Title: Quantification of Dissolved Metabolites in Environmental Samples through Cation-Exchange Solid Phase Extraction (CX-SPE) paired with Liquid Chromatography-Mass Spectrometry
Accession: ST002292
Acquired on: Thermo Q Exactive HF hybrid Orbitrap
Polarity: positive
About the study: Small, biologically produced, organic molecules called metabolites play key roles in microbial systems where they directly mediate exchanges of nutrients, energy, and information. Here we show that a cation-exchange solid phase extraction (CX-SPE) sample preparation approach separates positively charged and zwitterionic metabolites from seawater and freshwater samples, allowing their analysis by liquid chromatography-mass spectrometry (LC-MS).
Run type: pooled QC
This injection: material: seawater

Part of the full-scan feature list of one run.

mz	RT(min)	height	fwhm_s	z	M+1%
489.951	15.08	1.7e4	8	-	-
181.123	15.08	1.6e4	104	-	-
264.893	15.08	1.6e4	7	-	-
356.023	15.08	1.5e4	37	-	-
300.844	15.12	3.5e4	13	-	-
286.866	15.12	2.2e4	11	-	-
546.752	15.12	1.7e4	7	-	-
205.948	15.12	1.5e4	45	-	-
426.802	15.13	4.7e4	11	-	-
322.826	15.13	2.4e4	24	-	-
448.784	15.13	2.0e4	13	-	-
420.878	15.13	2.0e4	46	-	-
188.129	15.13	1.6e4	156	-	-
615.908	15.13	1.4e4	5	-	-
346.845	15.15	4.1e4	27	-	-
276.976	15.15	1.5e4	8	-	-
495.959	15.17	2.6e4	20	-	-
412.816	15.17	2.0e4	30	-	-
498.856	15.17	1.5e4	44	-	-
180.895	15.18	8.1e4	48	-	-
189.020	15.18	2.6e4	435	-	-
298.880	15.20	1.9e4	23	-	-
245.079	15.20	1.8e4	184	-	-
376.009	15.22	4.8e4	45	-	-
342.901	15.22	1.7e4	26	-	-
161.129	15.22	1.4e4	115	-	-
276.898	15.23	2.1e4	20	-	-
156.949	15.25	1.9e4	62	-	-
220.887	15.26	3.4e4	61	-	-
105.045	15.32	5.3e4	36	-	-
442.860	15.32	2.3e4	54	-	-
262.872	15.32	2.1e4	48	-	-
397.991	15.32	1.8e4	46	-	-
520.838	15.32	1.5e4	139	-	-
121.967	15.38	1.4e4	54	-	-
286.859	15.42	2.1e4	40	-	-
222.880	15.43	3.0e4	45	-	-
405.200	15.43	3.0e4	51	-	-
326.852	15.43	1.5e4	24	-	-
145.097	15.60	1.7e4	14	-	-
